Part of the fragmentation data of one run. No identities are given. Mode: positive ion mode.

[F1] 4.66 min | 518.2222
strong (>30%): 518.2241
medium (5-30%): 120.9652 141.0377 156.8572 168.9778 189.0920 210.7961 219.1113 219.9613 220.1296 248.0313 267.0645 395.4720 399.3484 412.8198 448.8939 500.2178 501.2377

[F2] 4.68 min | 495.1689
strong (>30%): 126.1060 175.0968 185.0119 195.0000 213.0099 227.1060 255.1029 269.1571 283.1168 284.0680 313.1943 338.1083 339.0971 412.9377 421.1452 433.1089 435.1653 453.1617

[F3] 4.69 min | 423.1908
strong (>30%): 149.0187 160.0819 177.0214 195.0316 220.1447 227.1120 229.0869 249.0827 255.1040 295.2251 297.0622 320.1252 357.1466
medium (5-30%): 157.0993 239.7331 259.0916 283.1228 298.0977

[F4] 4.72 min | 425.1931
strong (>30%): 142.8592 177.0201 195.0295 231.0664 237.1119 237.1456 247.0579 249.0590 297.0769 353.1382
medium (5-30%): 135.0821 179.0323 189.0267 233.0799 234.0945 254.9279 255.1064 291.0850

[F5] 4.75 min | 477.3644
strong (>30%): 250.1777
medium (5-30%): 106.0210 109.0633 128.9515 136.0739 188.9172 218.9445 250.2590 251.1823 294.8286 295.8650 301.1294 322.1012 344.1331 375.1553 379.9467 406.8774 475.2849

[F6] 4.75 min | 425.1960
strong (>30%): 107.0501 147.0307 160.9923 177.0211 215.1357 218.0854 233.0836 250.1677 270.0101 297.0752
medium (5-30%): 155.0976 158.9959 231.0583 249.0830 251.0846 313.2085 358.9695 423.2458

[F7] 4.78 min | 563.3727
strong (>30%): 563.3788
medium (5-30%): 191.0981 231.0733 242.9238 250.1770 261.8733 287.1692 308.0903 337.0929 352.9389 356.0980 362.9586 367.0996 387.2554 397.6880 416.7724 435.9383 461.2876

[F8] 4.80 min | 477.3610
strong (>30%): 250.1806 251.1801
medium (5-30%): 126.1149 144.9673 171.1503 228.1659 236.1962 236.8665 240.9209 245.0970 251.1443 252.2021 258.9121 268.8665 327.1283 336.0619 357.3760 384.0387

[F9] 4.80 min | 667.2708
strong (>30%): 206.1189 208.1338 225.0351 253.0285
medium (5-30%): 160.0838 165.0876 189.0908 190.0894 191.1075 197.0387 207.1231 220.1331 227.0321 248.1250 254.0327 255.0251 460.1597 461.1548

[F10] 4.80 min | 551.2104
strong (>30%): 156.9521 199.0731 207.9482 220.0944 238.0657 250.1896 257.1027 285.0550 320.8948 322.1121 324.1259 328.8729 369.1272 373.0878 440.7385 453.2269 465.1083 531.5324

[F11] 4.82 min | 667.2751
strong (>30%): 191.1066 206.1201 253.0290
medium (5-30%): 160.0882 189.0907 197.0374 207.1211 208.1340 209.1389 225.0341 248.1288 254.0321 255.0237 460.1600
weak (<5%): 166.0942 174.0698 192.1138 256.0269

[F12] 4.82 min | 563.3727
strong (>30%): 563.3787
weak (<5%): 158.9607 202.1684 215.1356 235.1085 336.1750 389.0316 389.2633 391.3472 418.5132 476.4525 483.2800 517.5390 522.7772 528.2521 541.0685 543.0008 561.3849

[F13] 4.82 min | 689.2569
strong (>30%): 482.1349 483.1414 689.2600
medium (5-30%): 191.0992 206.1188 218.9838 292.7884 323.1091 329.0952 330.0996 381.4105 484.1433 484.2168 507.6752 546.7407 663.9902 681.7131 686.4136

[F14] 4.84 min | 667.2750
strong (>30%): 191.1065 197.0385 206.1198 208.1344 225.0344 253.0300
medium (5-30%): 160.0883 165.0128 165.0921 176.0824 192.1114 207.1213 209.1393 226.0372 248.1284 254.0325 255.0298 460.1571

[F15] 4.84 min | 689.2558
strong (>30%): 482.1357 689.2632
medium (5-30%): 176.0293 176.1071 191.1054 206.1177 209.0779 248.1242 274.1038 312.9903 329.0956 412.1053 446.9741 453.7954 483.0137 483.1410 484.1407 490.0949

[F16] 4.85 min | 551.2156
strong (>30%): 551.2234
medium (5-30%): 187.0126 209.0836 236.9219 250.1899 257.1030 320.9771 321.1305 341.8627 344.8537 378.8382 392.7979 446.1371 462.7811 491.5897 510.1677 522.1863 548.9027

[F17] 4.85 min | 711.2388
strong (>30%): 168.9756 220.9459 256.0000 274.8919 290.7523 326.0892 327.0855 365.3099 406.3037 438.8774 458.1047 474.9555 477.1397 601.5487 608.3976 628.1078 648.7706 711.2430

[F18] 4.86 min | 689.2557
strong (>30%): 482.1378 689.2616
medium (5-30%): 166.0953 176.0311 205.1080 206.1228 220.1374 244.2533 248.0315 275.0091 329.0958 340.1584 383.1616 426.1130 427.1196 483.1383 484.1344 487.0984

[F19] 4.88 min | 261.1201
strong (>30%): 101.9539 124.0074 126.0926 136.9714 141.9971 145.0104 152.9855 155.9762 156.0383 162.9375 185.2285 224.0658 224.8321 227.1128 238.0319 239.0494 241.1990 253.1164

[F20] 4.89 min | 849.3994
strong (>30%): 255.1029 283.0978 425.2094
medium (5-30%): 256.1064 284.1003 426.2126
weak (<5%): 257.1079 285.1087 427.2147

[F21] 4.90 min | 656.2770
strong (>30%): 444.1805 444.6826
medium (5-30%): 232.0805 241.0866 250.0903 435.1759 445.1834 446.6793
weak (<5%): 294.1308 296.1370 303.1373 305.0815 373.1291 422.1635 435.6777 446.1884 463.1584 481.1664

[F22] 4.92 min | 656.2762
strong (>30%): 444.1830 444.6845
medium (5-30%): 126.0946 241.0857 250.0948 303.1363 421.6712 435.1730 435.6703 445.1855 446.6785 481.1687
weak (<5%): 255.1034 426.1700 444.0625 445.6879 446.1813 482.1718

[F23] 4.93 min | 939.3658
strong (>30%): 447.1897 448.1943
medium (5-30%): 225.1218 380.7540 399.7826 445.0906 447.2978 449.2014 499.1375 510.1603 516.1365
weak (<5%): 329.2774 437.7188 452.8586 453.1466 509.2192 784.0547 825.1732

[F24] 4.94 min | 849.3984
strong (>30%): 255.1032 283.0970 425.2074
medium (5-30%): 256.1063 284.1003 426.2084 447.1861
weak (<5%): 96.9722 126.0949 135.9161 143.1216 164.9048 193.0650 263.1052 427.2092 448.1995 594.1085 762.5098

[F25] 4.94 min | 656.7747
strong (>30%): 126.0927 220.9310 232.0820 287.0648 299.2467 363.8125 395.8488 405.8945 437.2027 444.1843 444.6913 445.1787 447.1848 460.8135 470.1356 506.9359 509.1610 515.1199

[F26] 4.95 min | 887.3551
strong (>30%): 175.1179 206.1013 228.2804 306.0607 371.1416 446.7762 447.1877 448.1894 461.2067 463.1650 464.1521 472.7587 511.7331 634.0222 643.0850 689.2432 712.2501 766.1744

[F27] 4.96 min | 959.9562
strong (>30%): 135.0032 447.1920 525.9809 615.7333 678.7436 834.6040
medium (5-30%): 120.9258 184.0763 373.2299 409.3256 448.1833 449.1936 465.0953 468.2038 629.7390 638.1224 675.0568 941.1122

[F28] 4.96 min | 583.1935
strong (>30%): 206.1153 219.8848 243.1192 448.2281 583.1932
medium (5-30%): 181.0805 184.9144 214.0917 222.2076 240.1029 256.0930 424.0073 438.2349 478.8229 499.8532 538.8900 565.2392 574.7902

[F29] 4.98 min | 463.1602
strong (>30%): 151.1520 191.1089 259.1265 267.0028 295.0230 295.1187 307.0150 396.9855 436.0002 443.1313 461.1557
medium (5-30%): 227.1207 262.9305 370.8803
weak (<5%): 186.0351 434.9411 457.5502

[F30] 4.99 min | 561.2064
strong (>30%): 135.0841 135.9112 165.0894 176.0697 179.1066 181.1259 191.1048 192.1028 209.1408 240.0750 244.0572 255.0768 262.0792 265.0890 280.1000 282.1067 354.0874 355.1293

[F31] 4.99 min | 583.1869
strong (>30%): 206.1156 256.1006 487.6560 583.1906
medium (5-30%): 108.0201 155.0751 185.0632 226.9558 228.1058 244.0976 257.0824 270.1209 272.1068 279.0516 304.1065 387.0240 396.3671 581.3840

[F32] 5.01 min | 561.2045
strong (>30%): 161.0653 165.0919 179.0986 191.1078 192.1064 193.1006 206.1183 208.1327 209.0693 218.1204 239.0790 252.1087 253.2429 280.1040 282.1187 283.1100
medium (5-30%): 103.1308 329.0453

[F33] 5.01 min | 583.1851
strong (>30%): 228.0980 256.0983 303.0905 513.9318 583.1927
medium (5-30%): 206.1241 207.1337 214.0741 248.1473 267.1004 302.0865 311.0280 329.0338 334.1998 337.1096 389.0863 477.9217 581.3076

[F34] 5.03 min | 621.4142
strong (>30%): 621.4188
medium (5-30%): 176.1068 213.9695 255.0738 330.0578 389.2396 445.5188 487.3312 495.2231 514.8936 528.8057 533.2775 548.7341
weak (<5%): 116.8871 239.1017 339.0302 370.0837 466.9687

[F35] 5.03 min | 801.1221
strong (>30%): 293.0128 311.0204 329.0317 547.0734 569.0479
medium (5-30%): 133.9808 255.0684 275.3042 277.0388 312.0338 330.0341 347.0414 354.9608 427.0126 477.1391 544.7645 565.0737 731.3918

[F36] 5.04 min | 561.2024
strong (>30%): 150.0676 151.0224 165.0974 177.0934 182.0540 191.1081 192.0981 204.0916 206.1202 207.1253 208.1290 220.1328 221.0580 282.1109 283.1238 328.9956 346.9984 490.5350

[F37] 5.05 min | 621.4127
strong (>30%): 621.4212
weak (<5%): 107.9686 227.8806 229.1774 255.0677 329.0273 329.2018 454.5291 462.8752 506.7747 516.0328 527.1690 533.0850 545.3830 546.2603 561.3901 596.5025 597.1249

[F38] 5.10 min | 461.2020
strong (>30%): 266.8278 324.8290 329.1983 332.2713 373.1652 461.2042
medium (5-30%): 206.9337 284.9915 337.8708 437.2571 443.1910 459.3581

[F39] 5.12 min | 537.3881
strong (>30%): 107.9748 134.9941 243.0480 312.8845 324.8790 331.2234 356.8647 378.1488 378.8613 392.9949 415.8792 441.2027 501.2653 516.7744 537.3917
medium (5-30%): 240.9272 341.1858 478.7581

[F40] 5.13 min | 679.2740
strong (>30%): 165.0914 189.1060 191.1065 206.1156 207.1311 237.0321 239.0318 265.0425 268.0775 280.1769 355.8691 403.9240 444.0332 444.1649 467.9803 472.1628 474.1661 521.1315

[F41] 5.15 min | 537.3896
strong (>30%): 95.0066 133.9878 158.9758 196.8973 205.0226 218.1266 221.1765 240.9210 241.8766 275.1129 317.1411 350.0844 351.8257 369.2268 395.8685 416.8782 423.1433 513.8963

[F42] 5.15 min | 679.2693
strong (>30%): 131.1577 151.0470 191.1102 206.1168 234.1178 322.8731 325.1947 333.8983 371.1338 384.9091 414.1542 444.1646 445.1666 461.3134 472.1514 473.1628 607.2932 614.0164

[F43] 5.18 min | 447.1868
strong (>30%): 172.1127 174.9416 203.1746 214.0979 268.7167 279.0056 314.0193 319.0546 321.0592 329.1225 364.2570
medium (5-30%): 230.0128 387.6946

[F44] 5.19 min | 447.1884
strong (>30%): 101.0597 187.9774 188.0156 198.0721 229.0027 235.1026 251.0153 254.9311 260.8149 278.9923 303.9752 357.0190 363.0652 366.9512 380.9524 419.9113 447.1911
medium (5-30%): 363.1069

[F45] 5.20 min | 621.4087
strong (>30%): 432.8939 434.8215 573.0411 619.4023 621.4157
medium (5-30%): 235.9151 256.9115 279.1685 394.8240 423.8235 438.1980 487.1780 488.8003 489.3153 537.1227 543.0988 555.1359 559.1619

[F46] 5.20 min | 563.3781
strong (>30%): 124.9533 164.9023 190.9277 217.8916 274.9183 304.2321 390.8281 391.8911 424.9956 427.1118 436.9791 437.9647 443.0652 454.8008 534.5980 563.3772
medium (5-30%): 153.0004 344.2662

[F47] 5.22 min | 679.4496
strong (>30%): 132.9852 158.9207 189.0430 216.9846 217.7711 221.0227 260.7891 313.9274 316.0150 325.1983 331.9881 358.9280 427.8400 432.8523 448.2202 501.8581 522.6819 528.8748

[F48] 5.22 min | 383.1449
strong (>30%): 102.9047 102.9673 107.0140 111.0468 133.0678 139.0478 151.0079 159.0562 163.0723 165.0172 179.1042 207.0293 208.0344 233.0654 251.0058 269.1376 327.0864
medium (5-30%): 242.1955

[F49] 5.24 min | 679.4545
strong (>30%): 121.0420 135.0033 169.1307 215.1765 306.9073 307.0991 341.2445 345.0863 348.8975 361.2279 378.8224 382.8501 392.1308 428.9727 468.0663 516.1049 547.4064 619.7405

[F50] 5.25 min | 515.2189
strong (>30%): 123.1267 191.1053 287.9556 293.1359 405.2450
medium (5-30%): 120.9697 126.0301 160.0863 191.0734 192.1120 234.1087 243.0852 273.8499 276.0513 290.0703 308.0923 370.8577 401.2259

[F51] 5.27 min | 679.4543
strong (>30%): 151.0177 205.9184 280.9070 334.9939 370.8847 390.2419 392.9279 398.3633 405.0849 437.2027 474.1185 489.7687 498.4442 506.7701 543.8549 564.2797 572.1456 677.3917

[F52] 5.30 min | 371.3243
strong (>30%): 268.2632 269.2648
medium (5-30%): 95.0843 121.0376 168.9884 179.2188 250.9869 260.9949 267.9113 269.2127 272.0613 275.9223 277.0409 300.0356 302.2046 321.3979 322.3192
weak (<5%): 317.7014

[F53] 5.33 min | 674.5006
strong (>30%): 237.9675 259.1748 273.1685 296.9065 303.9645 308.8803 331.2123 338.8641 365.8842 437.1949 438.2059 440.7678 461.9675 504.4024 537.1130 565.1591 608.3135 651.2360

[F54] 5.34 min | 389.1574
strong (>30%): 135.0428 145.0673 147.0432 147.0805 149.0267 153.0686 178.0790 179.0849 193.0997 202.0782 203.0818 213.0918 227.0679 230.1008 261.0912 269.0807 270.0951 279.1033

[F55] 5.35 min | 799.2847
strong (>30%): 411.1429
medium (5-30%): 335.1281 349.1414 367.1525 379.1125 411.2119 412.1463 413.1479
weak (<5%): 179.0694 289.9243 303.1023 336.1361 351.1222 368.1572 369.1541 380.1188 384.2257 395.1398

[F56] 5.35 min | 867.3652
strong (>30%): 411.1387 453.1664 454.1784 455.1637
medium (5-30%): 136.0018 143.0493 181.1019 255.1023 260.7760 335.1247 349.7863 394.1158 437.1958 455.2013 472.1525 481.1033 539.4214 785.3029

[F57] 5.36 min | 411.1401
strong (>30%): 119.0861
medium (5-30%): 107.0878 117.0742 134.0197 150.0332 165.0543 190.0783 215.0680 218.1084 222.1104 226.0719 255.9960 261.0617 263.0334 280.0496 290.0594 294.0219 328.0715

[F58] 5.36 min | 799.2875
strong (>30%): 411.1422 412.1461
medium (5-30%): 335.1252 367.1526 379.1140
weak (<5%): 303.1006 336.1284 349.1417 351.1251 368.1572 369.1662 380.1211 397.1229 413.1456

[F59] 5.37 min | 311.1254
strong (>30%): 119.0510 129.0687 152.0634 154.0801 168.2023 178.0749 191.0922 193.0972 193.1640 196.0933 198.0631 199.0812 202.0775 206.0693 240.0747 251.1123 252.1131 268.1093

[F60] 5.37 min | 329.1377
strong (>30%): 135.0504 155.0848 159.0413 165.0723 168.0965 169.0696 171.0849 178.0797 182.0959 184.1057 193.0727 193.1114 196.0921 215.0425 222.1746 237.0958 238.1013 272.0933

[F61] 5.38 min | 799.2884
strong (>30%): 411.1425
medium (5-30%): 335.1256 367.1532 368.1556 379.1147 380.1187 412.1469
weak (<5%): 303.0998 336.1306 351.1227 353.1313 397.1302 413.1469

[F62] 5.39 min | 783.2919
strong (>30%): 339.0855 395.1477 396.1519
medium (5-30%): 221.0812 233.0769 278.0713 289.3277 309.0580 335.1388 340.0883 353.0951 357.0818 367.1452 394.2851 397.1563 411.1416 642.3060 667.3007

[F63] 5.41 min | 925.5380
strong (>30%): 537.3959 538.4007 922.0089 923.0073
medium (5-30%): 238.9600 321.9238 504.2500 537.0386 539.3894 565.9655 585.2197 677.9715 678.9653 769.9901 789.9941 790.0350 790.9633 922.1112

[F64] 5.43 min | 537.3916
strong (>30%): 192.0979 209.0918 225.8956 255.0291 276.0508 279.0881 290.8433 295.0298 322.0516 345.0562 360.8568 370.1868 375.8180 398.2236 401.2039 453.9513 492.1492 517.7693

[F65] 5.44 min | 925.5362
strong (>30%): 537.3914 922.0094 923.0107
medium (5-30%): 130.0248 234.9587 321.9272 411.9387 419.2011 537.2969 538.3935 539.4535 540.3923 585.9709 677.9752 677.9827 921.8889 923.1091 923.9872

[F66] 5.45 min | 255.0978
strong (>30%): 102.0442 105.0333 121.0287 133.0814 137.0272 153.0229 181.0884 194.0753 205.0166
medium (5-30%): 150.8927

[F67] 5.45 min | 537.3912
strong (>30%): 98.9775 110.0986 132.9919 135.0032 174.0737 181.0590 226.9439 233.0925 261.7250 289.1150 302.1212 318.0540 322.0687 326.9976 403.1799 435.2236 477.3172 521.2581

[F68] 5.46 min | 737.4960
strong (>30%): 737.4949
medium (5-30%): 265.0779 309.1706 311.0246 356.9132 385.1587 395.2981 414.9661 431.2095 446.1910 454.8765 466.4053 500.8504 509.8163 516.7331 537.3802 565.8072 690.1675

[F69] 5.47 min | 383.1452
strong (>30%): 121.0309 207.0276 225.0379
medium (5-30%): 106.0455 111.0451 114.9180 136.0505 149.9896 151.0297 157.0742 165.0213 188.0863 207.0679 209.1524 223.0867 230.9310 263.0952 331.2194

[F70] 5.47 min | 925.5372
strong (>30%): 537.3933 922.0101 923.0121
medium (5-30%): 216.9229 230.9642 295.6764 361.9430 410.3248 467.0976 473.9619 522.8270 538.4019 545.9545 565.9716 677.9674 789.9879 790.9916 924.0092

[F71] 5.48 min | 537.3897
strong (>30%): 120.9914 121.0617 152.0687 177.1094 181.0646 209.0950 247.0515 264.8643 294.9140 300.9499 322.0591 334.8846 338.9359 345.0974 402.8683 406.1390 452.2321 518.5948

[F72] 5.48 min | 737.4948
strong (>30%): 737.5018
medium (5-30%): 165.9338 195.1057 323.9004 426.1209 432.8895 486.8176 510.7879 549.7747 565.1451 583.7627 733.7230 735.3484
weak (<5%): 105.0050 179.0269 447.2768 497.1519 634.7540

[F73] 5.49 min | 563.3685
strong (>30%): 115.9552 203.1404 224.9606 250.1677 316.8541 318.8766 345.8114 365.0359 387.1263 398.1567 401.0252 404.8085 411.1561 436.9839 445.7628 506.9986 529.1998
medium (5-30%): 341.9840

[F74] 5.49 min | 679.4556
strong (>30%): 102.0665 128.0378 139.0454 293.2042 306.8690 324.8790 330.1231 365.0131 366.3294 384.9716 403.4721 426.8690 491.8542 492.9985 557.3418 592.3535 634.4280 652.7965

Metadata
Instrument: maXis
Material: natural product library compound MLS000876964
Run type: standard
Method: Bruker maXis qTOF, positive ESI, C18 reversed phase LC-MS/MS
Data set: NIH Natural Products Library
Accession: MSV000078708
